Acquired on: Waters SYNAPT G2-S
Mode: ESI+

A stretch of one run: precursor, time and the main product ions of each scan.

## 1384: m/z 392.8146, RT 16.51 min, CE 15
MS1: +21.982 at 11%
137.0630/12; 140.9548/12; 141.1771/25; 156.8903/100
157.0077/18; 174.9063/16; 183.8235/14; 188.8644/26
194.8767/16; 205.8202/16; 206.8657/14; 209.8708/12
212.8250/27; 212.8898/16; 213.8229/13; 214.8304/11
228.7967/14; 235.8687/13; 243.7986/12; 258.7961/16
262.8649/16; 277.0006/14; 289.7942/11; 289.8114/13
290.7959/13; 293.8020/18; 297.2247/12; 302.8232/12
304.7649/12; 305.1444/12; 310.2733/12; 312.8006/11
318.8166/12; 325.8423/20; 336.8040/13; 337.8351/12

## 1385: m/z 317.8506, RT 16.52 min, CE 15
126.8787/13; 128.8751/13; 129.8746/11; 138.9114/12
147.8340/15; 148.8412/12; 181.1019/17; 181.8603/14
187.1232/15; 188.8643/36; 189.0764/13; 189.8960/12
192.8802/20; 200.0542/16; 201.8630/17; 210.8519/12
211.9218/13; 212.8685/17; 216.8370/22; 218.8774/20
220.8215/15; 220.8281/49; 228.8330/13; 231.8312/13
232.8707/14; 240.8829/14; 242.1021/33; 242.7862/12
246.9002/15; 256.9001/12; 257.8153/23; 260.8343/14
262.9784/15; 264.8725/14; 282.2057/100; 304.7997/15

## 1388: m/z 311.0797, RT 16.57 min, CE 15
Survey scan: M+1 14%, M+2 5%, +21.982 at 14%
132.0889/8; 136.0990/7; 148.0605/8; 151.8630/8
153.8444/14; 156.0755/8; 171.8557/13; 174.0822/23
178.9364/8; 190.0412/7; 191.8617/7; 192.8649/12
209.8688/66; 209.8752/100; 210.8706/85; 211.1470/8
211.8710/13; 211.8771/9; 212.8333/8; 213.8741/9
214.8254/8; 227.8807/66; 229.7628/10; 229.9483/9
233.8623/10; 234.8593/8; 242.9220/14; 244.8986/7
250.8981/40; 250.9137/9; 251.9014/20; 264.8829/7
266.3058/7; 268.9023/7; 283.7559/15; 293.7420/7

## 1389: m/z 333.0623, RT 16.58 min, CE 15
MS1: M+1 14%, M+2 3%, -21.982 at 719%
128.9054/39; 132.9083/38; 140.9123/39; 140.9198/89
157.8681/44; 171.9098/42; 176.8899/39; 185.8875/53
188.9186/47; 189.9621/47; 190.8498/48; 195.8275/63
203.8436/63; 204.8394/42; 205.8328/38; 205.8428/100
214.8533/39; 220.8865/70; 224.8793/36; 228.7982/42
232.8299/66; 233.8268/42; 234.8357/45; 243.8548/39
249.8334/75; 250.8416/84; 252.8457/42; 253.0890/39
253.8295/38; 253.8538/38; 254.8374/44; 262.8436/90
267.8442/57; 276.8318/54; 303.7264/44; 316.9111/44

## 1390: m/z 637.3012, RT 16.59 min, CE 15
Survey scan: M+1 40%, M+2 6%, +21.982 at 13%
188.0381/34; 193.8708/34; 237.8790/46; 243.8408/35
264.8565/38; 264.9253/37; 274.8397/35; 303.8171/38
307.6754/77; 345.7462/34; 357.2145/38; 358.8096/55
365.0132/35; 372.6531/55; 385.7388/35; 426.4654/35
449.9296/77; 450.9130/62; 456.7325/66; 457.2558/35
458.3048/46; 461.1620/34; 463.3770/100; 471.0610/37
496.7154/52; 498.7474/37; 506.6970/35; 506.7431/52
510.8541/51; 529.6640/37; 535.8865/35; 546.6639/37
550.7062/42; 563.1775/44; 573.2724/59; 585.6581/51

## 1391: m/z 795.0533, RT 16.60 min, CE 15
184.1002/37; 293.0943/61; 301.2066/55; 327.1747/78
369.8728/39; 412.1016/51; 465.2261/39; 477.9968/47
502.7657/41; 522.0491/86; 524.2839/59; 527.6535/57
530.7346/43; 543.5815/55; 565.8162/37; 578.0007/43
580.8406/63; 587.2884/73; 594.6957/37; 594.7061/45
598.6024/51; 602.6346/75; 616.7314/43; 637.7033/41
649.9529/75; 658.5529/47; 662.6702/43; 680.6595/49
695.3455/47; 710.3919/41; 730.5231/37; 730.6415/63
746.7901/100; 751.5696/43; 772.4084/49; 780.1031/63

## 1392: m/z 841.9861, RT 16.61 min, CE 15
212.9835/32; 309.1554/55; 331.1360/37; 406.8343/58
451.7523/46; 476.7001/46; 505.1428/35; 522.7897/38
526.7185/52; 534.7798/49; 536.6584/43; 554.6562/91
575.2242/52; 578.6399/34; 601.5846/37; 640.2960/35
644.2225/42; 646.6763/40; 655.5223/35; 667.5900/43
681.3931/51; 687.6415/32; 710.6210/35; 711.6357/35
712.4351/100; 727.7136/49; 729.6116/32; 741.5538/40
774.1369/66; 777.6505/48; 779.7819/52; 796.5247/57
811.2603/34; 816.1730/32; 822.6295/43; 837.0282/43

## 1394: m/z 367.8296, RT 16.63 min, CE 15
128.8710/33; 140.8884/21; 143.9050/20; 148.0626/28
171.8578/36; 187.8336/33; 189.8687/47; 189.9800/40
205.2562/24; 205.8281/34; 205.8383/20; 207.8476/35
214.8277/20; 214.8397/23; 217.8674/28; 221.9610/37
234.8975/27; 240.8821/21; 244.7934/45; 245.7852/24
248.8295/87; 249.8398/27; 256.8510/28; 257.8480/21
264.8031/20; 264.8280/35; 266.8377/20; 276.7699/43
276.8224/37; 284.8835/23; 286.8354/24; 304.8343/23
309.8328/22; 325.8360/21; 327.9619/23; 346.2394/100

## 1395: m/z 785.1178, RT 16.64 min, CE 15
126.0545/51; 132.0814/32; 136.0618/41; 328.2113/42
348.0743/62; 349.0741/38; 356.0334/60; 402.8682/32
411.1259/60; 439.1014/99; 450.0288/30; 467.4508/49
481.8231/49; 485.6789/33; 498.6577/36; 514.7111/53
535.1140/42; 539.1763/77; 541.9440/38; 568.6286/32
620.5493/32; 628.5817/32; 630.6649/58; 633.8455/30
662.0631/48; 666.5752/34; 667.5969/36; 694.2241/51
717.6549/38; 720.4745/56; 739.1943/67; 740.0939/36
741.0195/30; 743.8218/60; 750.8748/100; 771.5791/58

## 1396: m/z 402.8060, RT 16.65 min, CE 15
110.0973/45; 118.9207/90; 189.9862/64; 190.8727/41
218.0410/39; 224.9114/100; 228.7932/33; 228.8194/36
231.8047/48; 254.8616/35; 260.8126/46; 262.8012/65
273.8084/33; 274.7970/62; 274.8440/38; 281.8264/35
282.3185/49; 285.1050/54; 289.2231/49; 297.8355/57
298.7866/46; 298.7979/33; 300.7885/39; 300.8339/35
303.7711/42; 304.7541/99; 308.7720/39; 311.7887/35
315.0271/52; 315.8382/45; 321.7490/42; 325.8015/52
326.7990/35; 331.8204/38; 342.8099/35; 358.8123/43

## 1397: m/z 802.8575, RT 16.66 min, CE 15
152.8531/100; 184.0703/29; 231.1148/18; 307.0144/16
335.1906/30; 391.7808/18; 395.3489/19; 468.6683/19
475.1778/21; 478.4440/23; 505.8678/20; 521.9457/16
551.5379/46; 552.7133/30; 562.0984/16; 562.7108/16
564.7293/17; 566.6110/16; 571.5121/25; 571.6733/19
583.6075/21; 592.6627/16; 602.6240/16; 604.6118/20
619.6758/19; 654.1074/18; 670.8391/50; 674.6005/25
724.0398/28; 736.7613/16; 756.5565/19; 765.5284/25
765.9275/21; 779.9940/24; 784.5543/17; 799.3096/46

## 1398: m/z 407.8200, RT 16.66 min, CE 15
128.8745/23; 139.8712/22; 144.9263/21; 181.9111/27
188.8642/23; 204.8328/23; 204.8393/38; 207.9106/24
213.8294/26; 220.9474/24; 227.8185/31; 238.8734/27
245.8208/25; 246.8068/31; 257.7665/37; 261.7641/27
263.0739/27; 264.7966/26; 264.8036/69; 265.2858/30
265.8070/72; 273.8169/25; 276.8259/22; 277.7831/30
277.8026/30; 281.8066/21; 287.7872/35; 298.8083/100
305.7635/25; 305.7758/30; 315.3450/22; 325.8006/24
326.8044/27; 327.8031/28; 329.8086/30; 367.7583/26

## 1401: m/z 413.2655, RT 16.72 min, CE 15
144.8675/35; 145.0623/29; 175.0753/50; 189.0132/40
204.8347/32; 208.8128/29; 218.8657/33; 245.7949/35
260.7666/55; 264.7980/50; 265.8074/100; 266.9449/35
267.7740/32; 267.8130/57; 267.8275/32; 276.7605/60
277.7639/34; 282.8028/34; 283.8022/34; 283.8233/56
285.8178/34; 288.7758/35; 291.2185/41; 304.7475/35
305.7890/53; 314.8144/31; 321.1073/32; 322.7701/31
322.7778/35; 327.8214/50; 340.8401/48; 355.7999/69
357.8954/31; 367.8354/43; 371.2538/30; 413.2612/52

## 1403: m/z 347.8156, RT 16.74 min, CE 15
119.0310/3; 134.8592/3; 136.0604/12; 136.0665/5
142.8831/2; 144.9292/3; 151.0400/2; 156.8894/12
186.8363/3; 202.8441/9; 204.8325/100; 205.8353/9
206.8350/4; 212.8889/3; 217.8398/3; 222.8429/33
240.8509/3; 240.8802/5; 249.8379/6; 263.1822/4
266.8279/11; 266.8374/11; 271.8070/2; 272.7373/3
284.8420/6; 284.8542/3; 307.8551/4; 325.8729/2

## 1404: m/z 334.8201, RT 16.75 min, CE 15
132.9012/33; 134.9423/32; 171.8567/33; 187.8326/33
188.8343/36; 204.8278/34; 204.8333/43; 204.8449/45
205.8384/41; 207.8779/46; 214.8371/31; 217.8641/50
219.8408/40; 220.8824/38; 228.0272/41; 230.9045/58
233.8256/38; 233.8419/74; 233.8731/38; 235.8286/38
249.8272/100; 252.1997/46; 256.2770/37; 259.7662/37
259.8193/32; 261.8581/37; 269.8233/36; 269.8935/41
271.8616/32; 272.8910/58; 273.7639/73; 278.8289/41
278.8368/36; 279.8633/32; 331.1370/40; 331.2816/42

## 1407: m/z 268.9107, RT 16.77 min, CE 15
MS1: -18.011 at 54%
126.1349/68; 135.0037/92; 136.8990/96; 143.0797/100
171.8579/68; 187.8493/60; 208.9265/84; 212.8701/56
226.9120/96; 227.9483/76; 252.9151/72

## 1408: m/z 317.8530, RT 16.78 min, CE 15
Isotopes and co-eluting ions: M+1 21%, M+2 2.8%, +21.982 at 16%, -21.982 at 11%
112.8835/100; 116.9293/30; 127.8852/48; 128.8684/41
129.8500/33; 144.9408/48; 169.8685/39; 171.8539/47
172.8596/36; 180.9205/58; 182.8886/25; 184.8521/34
188.9185/33; 189.8747/28; 190.8608/28; 198.8727/31
200.8361/33; 202.8523/28; 205.1029/73; 206.8191/48
207.1449/31; 216.1021/47; 216.8531/33; 216.8602/41
218.8307/30; 221.0807/41; 222.8289/38; 230.8373/44
233.8345/33; 238.8503/25; 238.9127/38; 243.8190/42
254.1764/78; 262.8672/61; 264.8500/30; 279.8914/88

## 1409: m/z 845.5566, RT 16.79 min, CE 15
154.9163/51; 245.1302/56; 302.8348/26; 341.1667/23
347.6589/26; 383.1876/41; 397.0645/36; 431.8252/48
474.1492/36; 476.4128/100; 554.6060/51; 578.6345/24
584.6164/25; 600.2662/25; 601.1343/23; 627.6454/26
663.1494/30; 704.3893/25; 707.2105/36; 717.5475/26
719.4697/42; 728.7223/34; 734.7564/23; 738.5410/87
744.5473/27; 745.7392/32; 747.6098/43; 765.5867/25
780.5355/23; 782.5046/30; 787.5646/42; 798.6542/31
800.5081/29; 800.5271/23; 806.1024/44; 812.4809/26

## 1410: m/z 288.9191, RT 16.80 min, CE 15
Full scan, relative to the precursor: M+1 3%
113.8656/44; 113.9099/31; 132.9844/45; 144.8702/36
144.8754/100; 156.8867/31; 156.8929/50; 160.8698/27
166.8631/46; 172.8613/27; 184.8879/25; 204.8306/18
212.8685/18; 215.7882/17; 217.8344/25; 229.8655/21
230.8791/64; 230.8896/35; 231.8363/17

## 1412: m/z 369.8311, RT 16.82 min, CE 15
103.0790/32; 126.9797/42; 156.8882/100; 158.9271/35
170.8668/35; 183.9527/44; 190.8266/33; 205.9049/36
209.8372/43; 212.8196/83; 218.8983/35; 224.1358/46
231.7682/48; 235.8258/78; 240.8464/35; 244.7942/36
245.8022/36; 258.8315/57; 264.7975/35; 267.8419/49
267.8527/41; 269.8415/54; 270.8431/70; 272.7924/62
276.8478/49; 281.8044/62; 282.8142/46; 283.8444/40
286.8569/46; 290.2986/51; 293.8216/35; 309.8002/63
309.8388/49; 311.8373/51; 314.8312/56; 338.2527/41

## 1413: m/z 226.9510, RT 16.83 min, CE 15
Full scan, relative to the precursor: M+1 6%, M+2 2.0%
123.9599/51; 132.8817/37; 143.0852/100; 150.9138/37
174.8985/60; 218.9663/79

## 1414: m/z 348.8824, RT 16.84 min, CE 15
109.0288/3; 128.8931/4; 136.0617/7; 136.0666/4
156.8866/6; 171.8815/4; 179.0523/3; 189.8582/3
193.8708/3; 204.8344/100; 205.8334/4; 206.8268/7
206.8338/3; 207.8223/3; 212.8246/3; 220.8308/3
222.8425/22; 223.8480/4; 224.8425/4; 226.8798/2
238.8394/3; 242.9182/3; 247.8417/3; 248.8236/3
249.8278/4; 249.8399/6; 257.8257/3; 259.1082/3
265.8838/4; 266.8340/18; 267.8352/3; 275.8363/2
287.8758/2; 302.8530/2; 310.7968/4; 325.8695/4

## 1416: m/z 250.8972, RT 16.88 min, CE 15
127.8876/100; 150.9165/34; 152.0730/56; 161.9027/44
162.8622/34; 167.8599/49; 190.8589/37; 229.1371/66

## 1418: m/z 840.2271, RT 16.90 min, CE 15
141.0901/37; 158.9669/100; 173.0766/57; 186.1836/63
230.1440/60; 264.8228/49; 275.1310/55; 291.3234/65
316.7643/43; 331.9279/35; 343.9361/37; 375.0150/48
393.8831/92; 403.9895/46; 436.1705/32; 446.1314/37
518.0572/37; 520.7141/34; 527.6522/37; 534.6027/32
560.8198/34; 566.8190/38; 614.0477/48; 621.1553/54
636.6275/31; 657.7039/54; 704.9343/40; 705.7726/55
720.0988/58; 729.5552/69; 750.6164/35; 754.5651/72
783.7390/32; 796.6064/60; 797.5935/60; 806.5837/43

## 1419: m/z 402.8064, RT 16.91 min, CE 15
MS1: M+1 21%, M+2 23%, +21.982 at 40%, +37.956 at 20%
130.8855/39; 135.0025/69; 145.8718/32; 173.8696/58
188.9152/72; 194.8824/68; 199.8163/35; 220.8211/49
224.0228/62; 240.8196/55; 249.9384/55; 250.8153/31
253.8276/51; 268.7942/32; 283.7968/45; 293.7986/44
294.7918/34; 295.8085/59; 301.8093/63; 302.7933/32
313.8170/52; 317.0627/32; 317.0958/61; 320.7490/100
321.7578/32; 322.8234/41; 337.3452/48; 339.8022/56
355.7909/52; 356.8041/35; 363.7844/49; 363.7903/50
365.8374/32; 376.9214/49; 383.8486/93; 384.7807/34

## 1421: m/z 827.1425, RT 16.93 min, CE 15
135.9113/42; 162.0557/43; 167.0857/31; 215.8957/39
374.2201/39; 464.7199/31; 471.7053/39; 516.6605/36
536.6949/40; 564.8408/83; 577.6422/51; 579.5970/31
583.1802/33; 605.7407/44; 606.6129/35; 624.4897/32
645.4954/39; 652.5545/33; 666.6295/36; 685.1484/36
686.9691/56; 687.4160/46; 690.6332/32; 692.5634/40
700.5776/57; 708.4205/36; 711.5726/42; 720.1091/100
735.5504/35; 739.8897/35; 750.9185/90; 763.5442/56
767.4708/40; 770.4876/36; 784.6279/78; 817.4660/61

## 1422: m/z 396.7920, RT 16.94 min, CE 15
112.9044/45; 129.0358/82; 136.1178/53; 137.9693/55
150.9058/51; 152.0651/47; 155.9868/41; 189.1117/41
189.8108/45; 204.8380/45; 206.8679/47; 239.8047/77
243.7892/91; 244.7973/67; 245.8021/63; 247.8051/85
248.8201/50; 249.8408/41; 250.8461/41; 260.7907/57
262.7884/97; 263.8151/65; 265.8071/42; 266.8736/41
288.7849/42; 306.7906/64; 307.8108/41; 311.8353/100
313.9004/39; 313.9687/42; 320.7972/52; 333.8260/53
335.7974/53; 344.7523/55; 354.8096/59; 372.8091/53

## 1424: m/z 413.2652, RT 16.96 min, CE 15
101.9962/32; 173.8690/27; 189.0153/28; 204.8339/100
218.8977/32; 222.8454/32; 229.0862/18; 229.7926/19
249.7704/20; 249.8066/34; 249.8331/18; 251.0799/18
261.7817/21; 262.7627/28; 265.8036/34; 265.8103/33
266.8025/36; 281.8012/37; 283.8180/23; 305.7820/32
307.8080/26; 311.8038/19; 319.8240/29; 320.8058/19
322.2152/20; 327.8045/39; 327.8195/20; 343.8210/25
345.8106/18; 352.8446/20; 353.7656/22; 355.8027/42
367.7626/20; 370.8900/20; 392.8155/23; 413.2630/93

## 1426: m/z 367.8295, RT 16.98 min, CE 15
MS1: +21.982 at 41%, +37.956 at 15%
136.0645/46; 161.9221/28; 170.9619/64; 172.8609/100
173.8508/31; 176.8637/37; 186.9929/33; 190.8488/31
196.0397/28; 203.8529/33; 204.2070/24; 206.8845/30
216.8342/42; 223.8475/28; 227.7922/34; 228.8851/28
236.9642/48; 238.9646/25; 244.7900/30; 246.8314/43
248.8406/33; 249.8103/24; 250.9067/33; 253.2753/66
258.8548/33; 264.7914/49; 278.8039/45; 279.1622/28
284.8010/66; 290.8503/34; 297.9110/28; 301.8506/43
308.8456/37; 311.8386/58; 321.8326/34; 360.1823/39

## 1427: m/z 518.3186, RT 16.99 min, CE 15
104.1090/31; 130.1740/32; 153.0131/44; 184.0692/44
222.0261/48; 231.8148/29; 248.8856/36; 248.9442/32
250.0766/35; 250.1034/32; 269.0099/46; 297.8168/49
298.8319/37; 299.0700/35; 306.7790/37; 308.7741/44
308.7884/38; 331.7932/35; 334.3332/30; 336.7928/38
349.2092/30; 380.7248/72; 382.6637/36; 388.7573/37
392.7650/35; 393.7776/35; 432.7586/65; 436.7504/53
441.7434/42; 452.7570/28; 459.2410/96; 459.2589/100
461.2514/33; 462.7414/44; 495.4566/32; 518.3157/30

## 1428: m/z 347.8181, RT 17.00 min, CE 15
112.8998/5; 119.0379/5; 136.0601/21; 136.0668/5
137.0630/6; 144.0568/5; 144.8688/6; 156.8892/10
174.9028/5; 175.0155/7; 185.0570/6; 202.8342/6
204.8280/17; 204.8338/100; 205.8349/30; 206.8292/5
213.8295/5; 214.9143/5; 222.8361/7; 222.8420/26
222.8483/18; 231.8858/5; 234.8292/5; 240.8489/5
248.8442/6; 249.8324/13; 257.2950/13; 257.8540/8
258.8239/6; 260.8419/9; 261.8276/5; 266.8319/42
266.8373/17; 267.8312/11; 289.8406/8; 330.2476/5

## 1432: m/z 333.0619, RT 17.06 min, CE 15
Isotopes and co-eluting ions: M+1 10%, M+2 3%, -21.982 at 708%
139.0350/41; 141.9926/31; 142.0092/37; 166.9584/35
170.0667/48; 182.9313/49; 186.8279/35; 186.9254/49
187.8308/46; 187.8714/32; 188.8377/54; 201.8807/52
202.0467/46; 202.8476/31; 203.8636/31; 204.8322/65
205.8436/28; 214.0498/34; 214.8858/29; 215.1061/48
217.8459/43; 218.9504/89; 226.9685/43; 233.8344/28
236.3001/43; 236.8261/75; 242.0681/32; 245.8056/28
250.9102/29; 251.8423/28; 255.8464/37; 256.8544/43
258.8472/29; 261.0878/55; 267.8561/45; 273.8658/100

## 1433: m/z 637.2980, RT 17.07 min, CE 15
107.9939/78; 172.1494/100; 186.9088/47; 266.0280/49
282.7572/55; 301.9455/51; 345.8668/65; 346.7610/100
349.2878/78; 365.0398/53; 384.7255/96; 386.7715/67
408.8337/67; 411.7689/51; 413.8821/69; 425.7534/41
442.7634/57; 443.7128/55; 459.8381/57; 468.6816/55
469.6808/69; 482.7034/90; 488.7321/59; 493.6890/51
505.7547/57; 508.7029/51; 520.7545/57; 527.6998/47
533.7438/51; 539.1154/47; 542.6577/69; 546.9263/71
579.1807/41; 594.7055/43; 608.6553/100; 615.6625/57

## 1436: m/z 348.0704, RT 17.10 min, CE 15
127.8791/3; 128.8949/5; 136.0612/12; 144.9343/3
156.8922/5; 168.8902/7; 174.9051/5; 183.1561/3
186.8394/5; 195.8851/4; 204.8342/100; 205.8302/7
205.8351/7; 206.8279/5; 207.2084/4; 218.8474/3
219.8953/3; 220.8279/7; 220.8474/5; 221.8361/3
222.8379/11; 222.8446/18; 232.1076/3; 241.7993/3
248.8303/9; 248.8437/4; 249.8371/4; 257.8221/4
258.8513/3; 265.8285/5; 266.8341/20; 273.8015/4
279.9081/3; 287.3086/4; 301.8467/5; 311.8346/4

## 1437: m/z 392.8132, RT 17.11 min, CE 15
112.9021/42; 128.8932/45; 130.8942/32; 156.8915/59
157.9037/20; 174.9037/21; 178.8881/30; 185.8159/23
186.9030/41; 192.8800/18; 210.8326/17; 214.8340/24
225.2663/36; 240.8827/27; 242.7973/29; 256.8441/22
258.7951/17; 258.8288/100; 258.8370/24; 260.7897/22
260.7966/39; 274.8255/16; 278.7966/20; 282.8978/15
288.7778/22; 288.7885/24; 290.7999/26; 295.2859/33
302.8177/24; 303.8168/15; 307.3477/17; 309.1409/28
315.8081/35; 317.3395/21; 318.7891/16; 328.8227/14

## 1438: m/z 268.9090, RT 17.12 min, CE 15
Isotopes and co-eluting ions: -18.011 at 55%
134.0198/45; 140.8720/37; 141.8712/38; 171.8611/100
184.0446/55; 189.8637/31; 193.8836/33; 194.8626/29
227.8823/39; 229.1405/55; 233.8584/39; 238.9802/39
250.9150/35

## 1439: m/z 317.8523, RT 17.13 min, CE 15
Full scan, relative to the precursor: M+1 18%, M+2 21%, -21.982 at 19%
111.8715/35; 115.0515/53; 130.0844/40; 132.9010/42
135.0388/93; 144.8671/33; 152.9043/47; 154.9160/40
162.0442/33; 180.8933/60; 183.8194/44; 188.8611/39
193.8464/33; 195.8147/47; 196.8660/61; 211.8460/72
216.7985/33; 216.8376/56; 217.8526/40; 218.8457/32
220.8384/47; 222.8792/26; 223.1277/25; 228.7947/32
229.8588/65; 231.8639/44; 233.8681/70; 242.8542/25
253.8301/31; 259.8192/32; 259.8548/70; 270.8598/33
280.8479/56; 285.0939/100; 317.8547/26

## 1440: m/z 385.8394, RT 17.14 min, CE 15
148.0651/29; 148.9593/33; 174.9021/24; 207.9922/34
214.8480/24; 224.9101/33; 228.9408/46; 230.8739/35
235.8249/44; 256.8487/68; 257.8508/28; 259.8305/50
260.8382/26; 263.0553/34; 264.7988/28; 264.8081/61
265.7891/43; 265.8317/41; 267.8116/54; 268.8013/35
274.8612/27; 277.8343/100; 281.8519/33; 288.7792/89
290.9655/34; 302.7988/49; 308.7881/26; 310.2659/27
311.9029/26; 321.8241/32; 324.3267/43; 327.8075/32
328.8014/38; 329.7930/29; 339.8304/29; 341.8365/57

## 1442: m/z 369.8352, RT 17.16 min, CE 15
132.0052/52; 141.8838/32; 143.8591/37; 172.8621/28
188.8365/86; 191.9554/42; 206.8215/30; 225.0009/85
230.9735/43; 232.1022/32; 232.8539/30; 234.9003/37
240.8743/30; 244.7891/68; 245.2656/37; 245.8229/30
246.8300/42; 249.8405/100; 253.0695/32; 253.8301/40
256.8404/32; 256.8510/75; 259.8580/42; 264.8195/33
278.8331/45; 284.7991/38; 284.8153/95; 287.8044/33
293.8056/48; 299.9397/43; 300.3141/65; 305.8263/32
308.7698/32; 310.8011/45; 313.8100/33; 328.8210/47

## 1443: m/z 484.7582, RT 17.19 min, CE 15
136.0643/54; 169.9084/73; 176.0361/46; 178.9034/52
180.1018/46; 226.9519/41; 229.0874/41; 233.1606/41
235.0275/66; 241.8445/50; 242.8849/45; 256.9730/45
274.1372/80; 288.8332/54; 295.0845/43; 311.0775/57
315.0941/100; 324.7585/82; 324.8391/80; 332.7994/82
336.7352/39; 341.7711/41; 342.7751/59; 347.0968/43
349.0216/84; 355.7991/43; 357.7890/40; 358.7639/82
358.7818/43; 371.8325/95; 388.8578/71; 389.7100/82
391.7456/45; 411.2232/41; 411.8028/46; 462.7835/45
